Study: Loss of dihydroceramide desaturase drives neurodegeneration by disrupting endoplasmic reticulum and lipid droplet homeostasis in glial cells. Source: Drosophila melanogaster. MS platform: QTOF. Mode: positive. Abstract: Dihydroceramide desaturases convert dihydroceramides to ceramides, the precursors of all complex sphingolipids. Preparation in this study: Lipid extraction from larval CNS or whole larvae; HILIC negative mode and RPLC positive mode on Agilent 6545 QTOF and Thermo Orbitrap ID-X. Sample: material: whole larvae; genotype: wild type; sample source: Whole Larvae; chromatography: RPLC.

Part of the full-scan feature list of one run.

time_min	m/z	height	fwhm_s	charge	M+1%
1.17	1008.648	3.6e3	6	3	221
1.17	1385.726	3.4e3	7	-	-
1.17	1241.596	3.4e3	10	-	-
1.17	1278.731	3.1e3	5	-	-
1.17	1285.835	2.9e3	5	3	120
1.17	1101.572	2.7e3	6	-	-
1.17	1278.157	2.6e3	5	2	222
1.18	1219.370	9.8e3	5	-	-
1.18	1264.757	9.7e3	7	1	40
1.18	1521.482	7.4e3	6	1	92
1.18	1516.723	7.1e3	7	2	205
1.18	1219.773	6.7e3	5	-	-
1.18	1585.204	6.6e3	6	1	49
1.18	1521.980	6.4e3	6	2	106
1.18	1265.164	6.3e3	6	-	-
1.18	1268.366	6.1e3	5	1	57
1.18	1261.355	5.6e3	5	-	-
1.18	1264.350	5.4e3	5	1	100
1.18	1267.966	5.3e3	5	1	80
1.18	1218.970	5.0e3	5	1	105
1.18	1214.378	4.7e3	5	-	-
1.18	1281.003	4.5e3	6	3	199
1.18	1223.569	4.1e3	6	-	-
1.18	1065.383	4.1e3	6	3	114
1.18	1265.561	4.0e3	6	-	-
1.18	1274.345	3.6e3	5	-	-
1.18	1580.197	3.5e3	5	2	192
1.18	1527.962	3.5e3	5	2	102
1.18	1267.761	3.5e3	5	1	124
1.18	1282.658	3.4e3	7	-	-
1.18	1213.982	3.4e3	5	-	-
1.18	1279.143	3.3e3	5	-	-
1.18	1035.002	3.2e3	5	2	89
1.18	1101.027	3.2e3	11	-	-
1.18	1527.714	3.2e3	3	2	140
1.18	1261.950	3.2e3	7	-	-
1.18	961.629	3.0e3	3	-	-
1.18	1588.964	2.8e3	5	-	-
1.18	1274.943	2.8e3	3	-	-
1.18	1279.336	2.7e3	4	-	-
1.18	1218.770	2.6e3	3	-	-
1.18	1012.649	2.5e3	5	-	-
1.18	1284.662	2.4e3	6	1	127
1.18	1214.574	8.9e3	6	1	104
1.18	1264.960	8.1e3	6	1	40
1.18	1513.471	8.0e3	7	-	-
1.18	1009.150	7.4e3	5	-	-
1.18	1584.704	7.1e3	6	1	70
1.18	1264.575	6.8e3	6	-	-
1.18	1580.446	6.1e3	5	2	120
1.18	1268.166	5.4e3	5	1	72
1.18	1261.160	5.1e3	5	-	-
1.18	1223.769	4.4e3	5	-	-
1.18	1065.882	4.1e3	6	-	-
1.18	1224.168	4.0e3	4	-	-
1.18	1009.487	3.6e3	5	-	-
1.18	1274.543	3.6e3	5	-	-
1.18	1274.743	3.3e3	5	2	118
1.18	1012.818	3.2e3	5	-	-
1.18	959.375	3.0e3	4	-	-
1.18	1066.213	3.0e3	5	-	-
1.18	1274.149	2.8e3	2	-	-
1.18	959.003	2.7e3	5	-	-
1.18	1278.252	2.7e3	4	-	-
1.18	1223.365	2.6e3	4	-	-
1.18	1587.432	2.6e3	4	-	-
1.19	1512.716	9.2e3	8	2	115
1.19	1257.454	7.4e3	11	-	-
1.19	1268.568	4.9e3	6	-	-
1.19	403.233	4.5e3	19	-	-
1.19	1576.440	3.6e3	5	-	-
1.19	1584.451	3.5e3	6	2	201
1.19	1278.938	3.5e3	4	-	-
1.19	1261.428	3.5e3	6	3	123
1.19	1222.569	3.4e3	5	-	-
1.19	1386.608	3.3e3	5	-	-
1.19	1571.694	2.9e3	4	-	-
1.19	1030.162	2.8e3	8	-	-
1.19	1572.433	2.8e3	3	-	-
1.19	1576.943	2.6e3	3	-	-
1.19	1589.458	2.6e3	5	-	-
1.20	1252.436	8.5e3	6	1	108
1.20	1566.937	6.8e3	5	2	113
1.20	1257.234	6.1e3	6	-	-
1.20	1047.036	5.1e3	5	2	76
1.20	1566.687	4.1e3	5	2	179
1.20	1066.047	3.1e3	6	-	-
1.20	1043.695	3.1e3	3	-	-
1.20	1161.810	2.5e3	7	-	-
1.20	1255.836	2.4e3	4	-	-
1.20	1575.793	2.3e3	4	-	-
1.20	1520.725	2.3e3	3	2	286
1.20	1525.733	2.2e3	4	-	-
1.20	1581.280	2.2e3	2	1	126
1.21	1257.036	5.9e3	5	1	88
1.21	1256.837	4.7e3	5	-	-
1.21	1047.865	4.3e3	5	2	69
1.21	1261.825	4.2e3	5	-	-
1.21	1062.712	4.0e3	6	3	96
1.21	1256.639	3.8e3	5	-	-
1.21	1275.049	3.6e3	5	-	-
1.21	1062.544	3.6e3	5	3	114
1.21	1260.037	3.5e3	6	-	-
1.21	1520.980	3.5e3	7	-	-
1.21	1275.453	3.0e3	5	-	-
1.21	1575.545	2.4e3	3	1	103
1.21	1275.650	2.4e3	4	-	-
1.21	1266.021	2.3e3	2	-	-
1.21	1571.287	2.0e3	4	-	-
1.22	1043.866	8.8e3	6	3	213
1.22	1261.595	4.7e3	4	-	-
1.22	1048.198	3.0e3	5	-	-
1.22	945.520	2.8e3	6	-	-
1.22	1571.440	2.8e3	4	-	-
1.22	1190.561	2.4e3	3	2	113
1.22	1018.325	2.2e3	5	-	-
1.23	1256.241	4.2e3	6	-	-
1.23	1046.868	4.1e3	5	3	114
1.23	980.236	3.9e3	6	2	63
1.23	979.981	3.8e3	5	2	90
1.23	1047.370	3.7e3	5	3	131
1.23	1074.826	3.1e3	6	3	155
1.23	1512.214	2.7e3	5	-	-
1.23	1029.828	2.7e3	4	-	-
1.23	1119.965	2.3e3	4	-	-
1.23	155.129	2.0e3	5	-	-
1.23	1512.467	6.1e3	8	-	-
1.23	1256.440	4.3e3	5	-	-
1.23	1179.567	3.9e3	6	2	93
1.23	1046.701	2.4e3	3	2	195
1.24	912.920	8.5e3	5	2	58
1.24	1260.462	5.7e3	4	-	-
1.24	280.264	3.7e3	18	-	-
1.24	1260.198	3.2e3	3	-	-
1.24	931.963	2.3e3	4	-	-
1.24	1029.943	2.2e3	5	-	-
1.24	932.134	2.1e3	3	-	-
1.24	1158.308	1.8e3	4	-	-
1.25	850.437	3.2e3	5	-	-
1.25	1083.384	2.9e3	4	-	-
1.25	1354.228	2.9e3	5	-	-
1.25	724.373	2.4e3	4	-	-
1.25	1265.032	2.2e3	3	-	-
1.25	852.902	1.9e3	2	2	93
1.25	1282.021	1.7e3	2	-	-
1.26	296.258	5.2e3	28	-	-
1.26	806.034	4.1e3	2	-	-
1.26	1083.583	3.9e3	6	-	-
1.26	1103.281	2.3e3	4	-	-
1.26	1164.808	2.1e3	5	-	-
1.26	1017.047	2.0e3	4	-	-
1.26	1033.722	1.9e3	3	-	-
1.26	798.871	1.8e3	3	-	-
1.27	912.419	9.2e3	5	1	54
1.27	784.052	8.2e3	2	-	-
1.27	630.066	7.8e3	2	-	-
1.27	1257.614	7.4e3	13	-	-
1.27	1272.036	6.2e3	4	-	-
1.27	1271.033	5.5e3	4	2	141
1.27	630.368	5.2e3	5	-	-
1.27	746.098	4.5e3	4	-	-
1.27	841.906	4.3e3	4	2	96
1.27	1100.657	4.1e3	13	-	-
1.27	1262.522	3.9e3	4	2	144
1.27	1083.786	3.4e3	6	-	-
1.27	1164.934	2.6e3	8	-	-
1.27	741.420	2.4e3	3	-	-
1.27	1328.780	2.4e3	5	-	-
1.27	1353.978	2.3e3	4	2	131
1.27	401.061	2.3e3	2	-	-
1.27	96.044	2.2e3	2	-	-
1.27	1280.049	2.1e3	2	-	-
1.27	1549.408	2.0e3	3	-	-
1.27	1549.749	1.9e3	3	-	-
1.27	1549.577	1.8e3	3	-	-
1.28	138.055	8.6e3	3	-	-
1.28	144.066	6.9e3	3	-	-
1.28	405.010	6.2e3	3	-	-
1.28	608.615	5.9e3	5	3	98
1.28	1328.647	3.8e3	6	-	-
1.28	1272.539	3.8e3	3	-	-
1.28	744.082	3.6e3	3	-	-
1.28	126.055	3.6e3	3	-	-
1.28	168.066	3.4e3	2	-	-
1.28	1100.404	3.4e3	3	-	-
1.28	1354.730	3.4e3	6	-	-
1.28	840.080	3.2e3	2	-	-
1.28	849.940	2.9e3	4	-	-
1.28	868.920	2.5e3	4	2	82
1.28	1084.186	2.4e3	5	-	-
1.28	1264.883	2.3e3	5	-	-
1.28	584.089	2.1e3	2	-	-
1.28	903.158	2.1e3	3	3	109
1.28	647.873	2.0e3	2	-	-
1.28	1467.541	2.0e3	3	-	-
1.28	1035.505	1.9e3	2	-	-
1.28	768.537	5.6e3	4	1	56
1.28	1258.181	3.9e3	12	-	-
1.28	1257.317	3.3e3	13	-	-
1.28	1083.988	2.9e3	5	-	-
1.28	1271.194	2.7e3	2	3	283
1.28	1033.610	2.7e3	7	-	-
1.28	1466.873	2.5e3	6	-	-
1.28	798.367	2.2e3	3	-	-
1.28	645.845	2.0e3	4	-	-
1.28	1032.946	2.0e3	4	-	-
1.28	658.362	1.8e3	2	-	-
1.28	903.324	1.7e3	4	-	-
1.28	626.345	1.7e3	2	-	-
1.29	613.159	8.0e3	3	1	25
1.29	786.164	6.9e3	3	1	35
1.29	1257.893	5.1e3	5	-	-
1.29	235.653	3.0e3	3	-	-
1.29	630.705	3.0e3	3	-	-
1.29	252.073	2.7e3	3	-	-
1.29	810.131	2.4e3	3	-	-
1.29	441.333	2.3e3	2	-	-
1.29	302.196	2.3e3	3	-	-
1.29	878.467	2.1e3	4	-	-
1.29	630.824	2.0e3	4	-	-
1.29	889.903	1.9e3	2	2	130
1.29	183.149	1.8e3	2	-	-
1.29	1241.964	1.8e3	3	-	-
1.29	443.874	1.6e3	2	-	-
1.30	438.012	6.1e3	3	-	-
1.30	925.157	5.0e3	3	-	-
1.30	188.116	4.2e3	3	-	-
1.30	688.154	3.4e3	3	-	-
1.30	1130.169	3.3e3	2	-	-
1.30	279.687	3.2e3	3	-	-
1.30	470.297	2.9e3	3	-	-
1.30	457.275	2.3e3	2	-	-
1.30	1467.374	2.2e3	7	-	-
1.30	748.300	2.2e3	2	-	-
1.30	771.370	2.0e3	3	-	-
1.30	978.485	1.8e3	3	-	-
1.31	350.229	5.2e3	5	-	-
1.31	170.165	4.2e3	5	-	-
1.31	355.234	4.0e3	3	-	-
1.31	642.391	4.0e3	4	1	49
1.31	689.076	4.0e3	2	-	-
1.31	1194.941	3.9e3	2	-	-
1.31	1195.068	3.3e3	2	-	-
1.31	660.327	3.3e3	3	-	-
1.31	1195.190	2.7e3	2	-	-
1.31	684.130	2.6e3	2	-	-
1.31	675.332	2.6e3	3	-	-
1.31	307.084	2.4e3	3	-	-
1.31	317.218	2.3e3	3	-	-
1.31	185.129	2.3e3	3	-	-
1.31	617.364	2.1e3	2	-	-
1.31	303.201	1.8e3	3	-	-
1.31	117.102	1.7e3	4	-	-
1.31	546.288	1.7e3	2	-	-
1.32	273.145	8.9e3	3	-	-
1.32	596.114	8.7e3	2	-	-
1.32	364.065	8.6e3	3	-	-
1.32	91.054	8.6e3	3	-	-
1.32	784.127	8.1e3	2	1	39
1.32	1255.050	6.2e3	2	2	85
1.32	288.228	6.2e3	4	-	-
1.32	227.011	6.2e3	3	-	-
1.32	928.269	6.1e3	2	1	31
1.32	260.054	5.7e3	2	-	-
1.32	117.058	5.5e3	3	-	-
1.32	112.050	5.0e3	3	-	-
1.32	119.036	4.8e3	2	-	-
1.32	424.194	4.6e3	2	-	-
1.32	198.032	4.5e3	3	-	-
1.32	501.165	4.5e3	2	-	-
1.32	610.095	4.1e3	4	-	-
1.32	609.105	4.0e3	2	-	-
1.32	1132.540	4.0e3	4	2	170
1.32	137.062	3.8e3	2	-	-
1.32	552.088	3.8e3	2	-	-
1.32	279.075	3.7e3	3	-	-
1.32	447.068	3.3e3	3	-	-
1.32	225.124	3.2e3	4	-	-
1.32	321.701	3.2e3	2	-	-
1.32	152.057	3.0e3	2	-	-
1.32	684.256	2.9e3	2	-	-
1.32	469.070	2.7e3	2	-	-
1.32	631.317	2.7e3	2	-	-
1.32	88.086	2.6e3	4	-	-
1.32	201.031	2.6e3	2	-	-
1.32	318.203	2.3e3	2	-	-
1.32	423.089	2.3e3	3	-	-
1.32	302.244	2.0e3	3	-	-
1.32	274.152	1.9e3	3	-	-
1.32	417.153	1.8e3	3	-	-
1.32	347.228	1.6e3	2	-	-
1.33	206.153	9.3e3	2	2	21
1.33	109.028	9.1e3	3	-	-
1.33	279.156	8.9e3	3	-	-
1.33	286.213	8.5e3	3	1	17
1.33	173.021	7.7e3	3	-	-
1.33	261.038	7.6e3	3	-	-
1.33	304.162	7.4e3	3	-	-
1.33	233.150	7.4e3	3	-	-
1.33	319.161	6.6e3	3	-	-
1.33	302.135	6.3e3	2	-	-
1.33	137.046	6.0e3	3	-	-
1.33	351.178	5.7e3	2	-	-
1.33	324.059	5.3e3	3	-	-
1.33	352.063	5.1e3	2	-	-
1.33	436.160	4.8e3	2	-	-
1.33	268.103	4.7e3	2	-	-
1.33	191.140	4.5e3	3	-	-
1.33	207.006	4.4e3	3	-	-
1.33	408.154	3.4e3	2	-	-
1.33	97.029	3.3e3	4	-	-
1.33	106.050	3.2e3	2	-	-
1.33	129.103	3.1e3	2	-	-
1.33	601.332	2.9e3	3	-	-
1.33	337.145	2.8e3	3	-	-
1.33	274.187	2.8e3	2	-	-
1.33	219.005	2.7e3	3	-	-
1.33	432.281	2.0e3	2	-	-
1.33	85.064	2.0e3	4	-	-
1.33	402.241	1.7e3	3	-	-
1.33	251.161	1.5e3	2	-	-
1.33	504.276	1.4e3	2	-	-
1.33	522.203	9.4e3	2	-	-
1.33	80.973	8.5e3	3	-	-
1.33	282.119	7.9e3	3	-	-
1.33	545.069	7.6e3	2	-	-
1.33	399.145	6.6e3	3	1	25
1.33	357.056	6.5e3	2	-	-
1.33	124.087	6.0e3	2	-	-
1.33	244.130	5.6e3	3	-	-
1.33	144.102	5.4e3	6	-	-
1.33	114.102	4.8e3	4	-	-
1.33	544.060	4.4e3	2	-	-
1.33	313.030	4.4e3	2	-	-
1.33	1135.018	4.3e3	2	2	138
1.33	62.963	4.2e3	2	-	-
1.33	272.172	4.2e3	4	-	-
1.33	247.140	4.1e3	2	-	-
1.33	98.096	4.1e3	3	-	-
1.33	229.130	3.7e3	2	-	-
1.33	221.150	3.5e3	3	-	-
1.33	511.096	3.3e3	1	-	-
1.33	338.183	3.0e3	3	-	-
1.33	450.019	2.9e3	2	-	-
1.33	116.105	2.7e3	3	-	-
1.33	288.203	2.5e3	3	-	-
1.33	78.034	1.8e3	3	-	-
1.34	171.150	8.7e3	4	-	-
1.34	100.076	8.1e3	5	-	-
1.34	102.091	7.6e3	6	-	-
1.34	290.085	6.1e3	2	-	-
1.34	686.098	5.7e3	2	-	-
1.34	112.086	5.5e3	3	-	-
1.34	131.128	4.5e3	3	-	-
1.34	432.223	4.2e3	2	-	-
1.34	325.113	4.0e3	4	-	-
1.34	626.145	3.8e3	2	-	-
1.34	133.097	3.7e3	3	-	-
1.34	80.049	3.4e3	4	-	-
1.34	157.107	2.5e3	2	-	-
1.34	115.087	2.3e3	2	-	-
1.34	106.029	2.3e3	4	-	-
1.34	625.135	2.1e3	2	-	-
1.34	424.214	1.8e3	3	-	-
1.34	133.052	1.7e3	2	-	-
1.35	195.003	8.6e3	4	-	-
1.35	331.148	7.6e3	2	-	-
1.35	144.048	7.4e3	3	-	-
1.35	648.127	6.6e3	2	-	-
1.35	300.003	4.2e3	3	-	-
1.35	304.100	3.5e3	3	-	-
1.35	221.019	3.2e3	2	-	-
1.35	647.117	2.7e3	2	-	-
1.35	1153.998	2.5e3	3	2	155
1.35	443.093	2.4e3	2	-	-
1.35	230.186	2.3e3	4	-	-
1.35	260.990	2.2e3	2	-	-
1.35	543.132	2.2e3	6	-	-
1.35	708.080	1.9e3	2	-	-
1.35	379.038	1.7e3	2	-	-
1.36	296.066	7.9e3	4	1	11
1.36	213.076	5.2e3	2	-	-
1.36	168.963	4.2e3	5	-	-
1.36	179.090	3.7e3	2	-	-
1.36	392.035	3.7e3	3	-	-
1.36	239.111	3.5e3	3	-	-
1.36	336.225	3.2e3	2	-	-
1.36	191.075	3.2e3	7	-	-
1.36	501.079	2.9e3	3	-	-
1.36	235.057	2.7e3	4	-	-
1.36	349.231	2.7e3	2	-	-
1.36	326.983	2.5e3	2	-	-
1.36	670.109	2.4e3	2	-	-
1.36	425.970	2.1e3	2	-	-
1.36	707.221	2.0e3	5	-	-
1.36	374.107	1.9e3	2	-	-
1.36	274.090	1.8e3	4	-	-
1.36	349.976	1.6e3	2	-	-
1.36	274.043	1.6e3	4	-	-
1.36	387.088	1.5e3	3	-	-
